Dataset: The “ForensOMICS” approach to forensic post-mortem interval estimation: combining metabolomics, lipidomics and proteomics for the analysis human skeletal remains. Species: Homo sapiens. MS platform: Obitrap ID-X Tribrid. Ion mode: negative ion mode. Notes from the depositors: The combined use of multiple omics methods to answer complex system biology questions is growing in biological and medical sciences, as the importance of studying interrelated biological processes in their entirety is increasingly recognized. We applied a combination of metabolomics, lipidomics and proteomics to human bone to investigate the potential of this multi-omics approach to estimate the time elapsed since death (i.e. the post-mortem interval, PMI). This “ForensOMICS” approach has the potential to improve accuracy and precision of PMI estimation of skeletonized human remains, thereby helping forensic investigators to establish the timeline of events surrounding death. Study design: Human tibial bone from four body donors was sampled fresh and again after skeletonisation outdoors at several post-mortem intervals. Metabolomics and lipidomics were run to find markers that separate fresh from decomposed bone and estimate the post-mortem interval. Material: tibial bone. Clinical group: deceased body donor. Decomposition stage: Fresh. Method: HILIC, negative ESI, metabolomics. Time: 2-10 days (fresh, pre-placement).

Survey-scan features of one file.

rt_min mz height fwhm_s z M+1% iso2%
12.73 572.849 1.4e5 19 - - -
12.73 718.853 7.9e4 18 - - -
12.73 1050.799 4.2e4 7 1 63 -
12.73 366.873 3.4e4 19 - - -
12.73 526.849 3.4e4 20 - - -
12.73 580.864 3.3e4 18 - - -
12.73 466.301 3.2e4 11 - - -
12.73 838.780 2.9e4 16 - - -
12.73 937.626 1.3e5 23 - - -
12.73 911.677 1.2e5 15 1 50 24
12.73 945.646 1.2e5 8 1 65 34
12.73 530.368 6.2e4 18 2 48 -
12.73 988.696 4.4e4 8 1 52 -
12.73 409.289 3.7e4 17 - - -
12.73 958.715 3.2e4 7 - - -
12.73 917.675 3.1e4 10 - - -
12.73 528.448 3.1e4 14 - - -
12.73 998.686 3.0e4 16 - - -
12.73 518.300 3.0e4 11 - - -
12.73 1070.731 3.0e4 9 - - -
12.74 510.879 1.2e5 19 - - -
12.74 977.758 9.9e4 11 1 89 73
12.74 483.326 9.7e4 15 - - -
12.74 894.650 8.5e4 9 1 83 52
12.74 796.594 6.5e4 15 - - -
12.74 873.608 5.9e4 16 1 68 -
12.74 648.368 5.8e4 17 - - -
12.74 936.696 5.6e4 8 - - -
12.74 797.591 5.4e4 10 1 60 35
12.74 500.849 5.0e4 19 - - -
12.74 871.631 4.8e4 9 - - -
12.74 831.561 4.4e4 8 - - -
12.74 698.794 4.2e4 18 - - -
12.74 376.902 4.1e4 21 - - -
12.74 704.809 4.0e4 17 - - -
12.74 1091.844 3.9e4 9 - - -
12.74 512.877 3.9e4 19 - - -
12.74 509.350 3.4e4 11 - - -
12.75 364.876 4.9e4 19 - - -
12.75 1049.796 3.7e4 8 - - -
12.75 1005.795 3.6e4 25 - - -
12.76 439.282 8.7e4 16 1 34 -
12.76 753.545 7.2e4 16 - - -
12.76 411.268 5.6e4 16 - - -
12.76 987.692 5.4e4 8 - - -
12.76 755.544 3.9e4 16 - - -
12.76 681.506 3.1e4 10 - - -
12.77 910.680 1.2e5 15 - - -
12.77 795.592 1.1e5 16 - - -
12.77 916.670 3.9e4 9 - - -
12.77 700.794 3.9e4 17 - - -
12.77 1092.846 3.5e4 10 1 88 -
12.77 492.897 3.5e4 20 - - -
12.77 1062.829 3.4e4 14 - - -
12.77 832.655 3.4e4 7 - - -
12.77 675.388 3.3e4 16 - - -
12.77 832.564 2.9e4 15 - - -
12.77 873.699 2.9e4 21 - - -
12.78 517.298 7.2e4 21 - - -
12.78 726.384 5.0e4 17 1 52 -
12.78 574.847 4.6e4 19 - - -
12.79 434.860 3.4e4 18 - - -
12.90 406.269 1.3e5 9 1 11 -
13.02 831.560 5.6e4 3 - - -
13.03 894.650 8.2e4 12 1 69 43
13.03 945.646 7.8e4 10 1 73 44
13.03 981.675 4.6e4 26 - - -
13.03 916.670 4.1e4 10 1 71 -
13.05 871.630 4.4e4 12 1 46 -
13.08 681.505 3.7e4 21 - - -
13.10 1092.846 5.3e4 17 - - -
13.11 982.675 3.2e4 21 - - -
13.15 798.593 3.7e4 18 - - -
13.15 1070.729 2.9e4 25 - - -
13.16 395.264 2.9e4 21 - - -
13.17 936.697 7.0e4 19 1 66 43
13.19 1051.797 3.9e4 18 - - -
13.20 979.758 8.3e4 18 - - -
13.20 755.544 4.1e4 19 - - -
13.20 649.371 3.1e4 20 - - -
13.21 988.695 5.4e4 19 - - -
13.22 720.408 3.5e4 5 - - -
13.23 980.760 5.2e4 19 1 47 -
13.23 905.690 3.1e4 22 1 83 -
13.24 979.672 1.1e5 46 1 82 -
13.24 795.592 1.0e5 20 - - -
13.24 987.693 8.2e4 17 - - -
13.24 1049.797 6.1e4 18 1 73 -
13.24 1093.845 5.2e4 15 - - -
13.24 1055.773 4.6e4 11 - - -
13.26 977.757 1.3e5 18 1 74 -
13.27 1091.844 6.1e4 18 - - -
13.46 1069.730 3.6e4 45 - - -
13.47 923.709 7.0e4 25 1 23 -
13.53 656.810 2.9e4 33 - - -
13.54 958.716 3.2e4 24 - - -
13.57 873.699 2.9e4 22 - - -
13.59 936.696 7.6e4 23 1 80 -
13.60 912.678 8.7e4 26 - - -
13.60 1077.833 5.9e4 43 - - -
13.62 1079.838 3.3e4 28 1 42 -
13.66 913.678 5.8e4 23 - - -
13.67 987.693 8.5e4 22 1 88 -
13.67 938.699 3.2e4 24 - - -
13.71 945.645 5.1e4 31 - - -
13.75 831.561 6.3e4 16 - - -
13.75 990.791 4.0e4 57 - - -
13.75 989.696 3.6e4 15 - - -
13.79 1067.808 3.0e4 23 1 76 86
13.88 560.884 3.2e4 22 - - -
13.88 721.409 2.9e4 4 - - -
13.91 979.758 1.1e5 61 - - -
13.91 1078.836 5.1e4 29 - - -
13.91 1109.854 4.3e4 49 1 84 -
13.92 874.611 5.3e4 31 - - -
13.92 946.650 3.1e4 31 - - -
13.94 1128.815 3.2e4 10 - - -
13.97 978.760 1.4e5 59 - - -
14.00 685.340 3.0e4 9 - - -
14.04 989.789 1.0e5 61 - - -
14.05 980.760 7.6e4 52 - - -
14.10 1056.776 3.5e4 22 - - -
14.12 981.759 3.0e4 52 - - -
14.36 1119.880 9.6e4 76 1 79 46
14.50 1111.854 3.1e4 62 - - -
